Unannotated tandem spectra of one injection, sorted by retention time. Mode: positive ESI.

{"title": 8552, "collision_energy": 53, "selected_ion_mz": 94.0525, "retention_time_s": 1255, "MZ": [52.0187,53.9580,76.1155,82.7420], "i": [1000,531,585,512]}

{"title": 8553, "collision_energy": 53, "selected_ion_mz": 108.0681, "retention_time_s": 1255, "MZ": [50.2222,52.7408,56.8837,77.1862,104.8535], "i": [759,799,775,886,1000]}

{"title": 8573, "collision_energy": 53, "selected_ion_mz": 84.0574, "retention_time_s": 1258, "MZ": [56.0498,84.0559], "i": [419,1000]}

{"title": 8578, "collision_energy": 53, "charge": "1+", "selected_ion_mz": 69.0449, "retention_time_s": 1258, "MZ": [51.9724,69.0449], "i": [25,1000]}

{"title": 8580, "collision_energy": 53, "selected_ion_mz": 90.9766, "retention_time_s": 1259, "MZ": [50.0156,73.0844], "i": [369,1000]}

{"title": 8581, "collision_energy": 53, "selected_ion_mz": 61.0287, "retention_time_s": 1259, "MZ": [50.7318,55.8228,57.7278,61.0286], "i": [335,334,316,1000]}

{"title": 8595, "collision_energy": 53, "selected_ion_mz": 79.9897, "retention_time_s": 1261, "MZ": [58.5545,62.9075,76.3523], "i": [930,1000,975]}

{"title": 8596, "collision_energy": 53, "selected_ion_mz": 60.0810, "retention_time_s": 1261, "MZ": [60.0447,60.0811], "i": [72,1000]}

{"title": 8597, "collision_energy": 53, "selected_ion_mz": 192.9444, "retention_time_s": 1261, "MZ": [51.3987,53.8729,58.7092,61.5807,63.8818,112.8106,113.2677,128.5754,135.5570,141.6122,165.6703], "i": [626,651,637,733,603,750,749,961,716,833,1000]}

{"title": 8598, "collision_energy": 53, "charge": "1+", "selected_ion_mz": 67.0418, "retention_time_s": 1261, "MZ": [54.7847,60.0778,65.4142], "i": [980,981,1000]}

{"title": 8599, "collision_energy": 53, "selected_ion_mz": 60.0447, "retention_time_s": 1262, "MZ": [60.0447,60.0811], "i": [68,1000]}

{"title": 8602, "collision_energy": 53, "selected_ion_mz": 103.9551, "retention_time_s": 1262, "MZ": [58.0655,60.0812,62.0602,86.0602,91.9989,92.0042], "i": [1000,637,732,705,341,562]}

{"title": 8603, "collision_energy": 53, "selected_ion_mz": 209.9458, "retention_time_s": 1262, "MZ": [50.2374,51.2273,53.5866,60.3335,62.3266,92.0040,195.0823], "i": [604,680,557,625,533,1000,680]}

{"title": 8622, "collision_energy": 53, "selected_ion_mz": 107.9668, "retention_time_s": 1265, "MZ": [73.0138,81.9214,92.0025], "i": [554,505,1000]}

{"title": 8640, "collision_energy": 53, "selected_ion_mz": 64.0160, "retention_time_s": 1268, "MZ": [51.2889,64.0184], "i": [444,1000]}

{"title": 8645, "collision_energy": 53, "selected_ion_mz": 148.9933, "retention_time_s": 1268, "MZ": [51.1960,51.5926,56.3132,57.8987,93.4943,102.7294,107.9672], "i": [625,673,726,677,728,782,1000]}

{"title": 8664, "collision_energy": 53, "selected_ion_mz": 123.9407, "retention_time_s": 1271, "MZ": [83.0606,104.9302], "i": [1000,950]}

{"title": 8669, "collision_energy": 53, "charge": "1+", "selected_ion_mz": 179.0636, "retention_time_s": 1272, "MZ": [55.9347,57.9297,92.0019,99.8607,136.0218,164.0403,179.0638], "i": [91,83,185,89,354,165,1000]}

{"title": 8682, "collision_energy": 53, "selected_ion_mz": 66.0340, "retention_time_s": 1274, "MZ": [58.3750,63.1215,66.0341], "i": [46,41,1000]}

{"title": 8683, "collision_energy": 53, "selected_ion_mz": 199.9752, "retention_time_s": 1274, "MZ": [51.7893,90.5652,90.9764,92.0047,123.4135,123.6340,159.3454], "i": [651,782,1000,934,962,863,915]}

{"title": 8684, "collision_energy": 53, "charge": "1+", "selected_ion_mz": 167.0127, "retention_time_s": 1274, "MZ": [54.3752,73.8245,85.8054,92.0018], "i": [576,467,564,1000]}

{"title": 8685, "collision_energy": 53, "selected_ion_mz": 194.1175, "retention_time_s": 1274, "MZ": [58.0653,107.0493,135.0441,194.1182], "i": [299,1000,869,975]}

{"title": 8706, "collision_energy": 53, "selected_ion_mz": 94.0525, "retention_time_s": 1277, "MZ": [53.0264,58.9024,67.0195,94.0526], "i": [973,678,813,1000]}

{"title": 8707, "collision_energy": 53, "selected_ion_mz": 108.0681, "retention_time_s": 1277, "MZ": [50.6103,60.4837,69.1798,71.5213,71.6499,73.6145,75.6674,80.3868,81.8034,87.0609,98.7902], "i": [672,731,823,746,836,742,1000,854,875,875,774]}

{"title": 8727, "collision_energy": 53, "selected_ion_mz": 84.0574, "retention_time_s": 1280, "MZ": [56.0499,84.0558], "i": [459,1000]}

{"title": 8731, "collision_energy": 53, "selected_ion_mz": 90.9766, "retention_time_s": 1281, "MZ": [50.0155,64.3176,67.0435,68.6156,73.0841], "i": [366,415,458,444,1000]}

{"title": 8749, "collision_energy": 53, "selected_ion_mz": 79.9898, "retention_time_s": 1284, "MZ": [56.3528,65.9683,78.2217], "i": [805,790,1000]}

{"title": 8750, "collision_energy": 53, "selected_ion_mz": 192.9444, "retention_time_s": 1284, "MZ": [52.2703,57.1049,59.1020,61.0652,73.1652,129.0197,171.4332,179.3719], "i": [454,488,595,500,598,1000,794,636]}

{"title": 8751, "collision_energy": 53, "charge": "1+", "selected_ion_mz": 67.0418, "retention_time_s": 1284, "MZ": [55.2484,56.7823,60.9550], "i": [902,1000,840]}

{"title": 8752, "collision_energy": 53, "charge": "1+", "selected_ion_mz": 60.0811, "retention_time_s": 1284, "MZ": [60.0447,60.0560,60.0811], "i": [75,11,1000]}

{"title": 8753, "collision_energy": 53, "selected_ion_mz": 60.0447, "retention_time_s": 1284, "MZ": [60.0447,60.0811], "i": [84,1000]}

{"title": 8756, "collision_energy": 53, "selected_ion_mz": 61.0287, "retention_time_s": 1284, "MZ": [59.1877,61.0289], "i": [266,1000]}

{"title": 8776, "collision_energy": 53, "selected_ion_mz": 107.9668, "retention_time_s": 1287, "MZ": [75.0244,79.9075,92.0009], "i": [584,562,1000]}

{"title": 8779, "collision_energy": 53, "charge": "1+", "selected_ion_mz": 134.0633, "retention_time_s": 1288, "MZ": [59.9905,85.1105,92.0015,134.0632], "i": [262,179,238,1000]}

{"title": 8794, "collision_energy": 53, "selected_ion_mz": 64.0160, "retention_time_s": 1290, "MZ": [57.1371,59.0657,64.0184], "i": [524,407,1000]}

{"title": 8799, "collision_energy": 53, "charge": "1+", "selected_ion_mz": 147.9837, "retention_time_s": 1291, "MZ": [50.2732,57.7985,62.1880,62.2627,64.5733,83.1973,91.2310,92.8204,107.9672,118.2644,132.1031,140.2086], "i": [537,689,731,738,699,699,646,702,1000,822,726,769]}

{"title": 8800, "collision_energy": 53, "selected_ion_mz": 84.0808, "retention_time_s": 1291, "MZ": [84.0445,84.0558,84.0808], "i": [452,688,1000]}

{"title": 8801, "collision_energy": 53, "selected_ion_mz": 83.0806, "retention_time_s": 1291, "MZ": [50.3352,55.3111,56.0497,60.8715,74.0965], "i": [388,313,626,340,1000]}

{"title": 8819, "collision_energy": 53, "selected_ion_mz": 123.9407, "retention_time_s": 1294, "MZ": [83.0606], "i": [1000]}

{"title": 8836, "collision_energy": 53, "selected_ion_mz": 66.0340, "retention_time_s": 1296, "MZ": [55.0379,66.0341], "i": [37,1000]}

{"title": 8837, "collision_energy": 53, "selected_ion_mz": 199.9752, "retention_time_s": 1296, "MZ": [50.6405,55.1360,72.6210,88.4907,92.0062,94.8716,123.2064,188.6996], "i": [776,675,681,806,760,860,1000,912]}

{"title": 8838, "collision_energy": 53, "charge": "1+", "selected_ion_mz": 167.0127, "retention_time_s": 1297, "MZ": [50.5718,69.7646,83.5020,87.1866,93.0594,120.8455], "i": [892,926,910,927,1000,964]}

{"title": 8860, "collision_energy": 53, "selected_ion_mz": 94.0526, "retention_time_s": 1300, "MZ": [52.0184,52.3977,55.5238,59.5572,78.2850], "i": [726,784,836,1000,845]}

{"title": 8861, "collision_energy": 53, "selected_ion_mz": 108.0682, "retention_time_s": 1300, "MZ": [55.2766,64.1143,71.5246,83.6746,89.7280], "i": [781,852,808,1000,791]}

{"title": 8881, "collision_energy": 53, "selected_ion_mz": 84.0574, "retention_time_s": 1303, "MZ": [56.0497,72.0735,84.0557], "i": [513,294,1000]}

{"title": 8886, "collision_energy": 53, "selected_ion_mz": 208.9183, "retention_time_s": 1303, "MZ": [58.9778,92.8967,140.0049,154.1935], "i": [786,815,1000,826]}

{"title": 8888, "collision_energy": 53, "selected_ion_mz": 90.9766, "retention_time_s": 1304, "MZ": [50.0157,61.5419,73.0842], "i": [537,438,1000]}

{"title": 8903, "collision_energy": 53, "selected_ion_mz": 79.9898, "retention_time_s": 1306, "MZ": [64.7467,72.0926,78.4633], "i": [808,1000,861]}

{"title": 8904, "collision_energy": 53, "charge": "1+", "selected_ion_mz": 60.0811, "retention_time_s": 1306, "MZ": [60.0447,60.0811], "i": [78,1000]}

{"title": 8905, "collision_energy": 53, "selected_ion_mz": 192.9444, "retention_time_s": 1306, "MZ": [50.2414,51.8819,57.0730,57.1677,58.6882,63.9105,81.8337,104.2413,104.7806], "i": [804,911,800,917,821,848,946,887,1000]}

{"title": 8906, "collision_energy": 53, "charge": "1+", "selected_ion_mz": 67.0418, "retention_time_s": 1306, "MZ": [55.6507,63.4891], "i": [732,1000]}

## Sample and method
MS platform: Thermo Q Exactive Orbitrap
Run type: blank
Dataset: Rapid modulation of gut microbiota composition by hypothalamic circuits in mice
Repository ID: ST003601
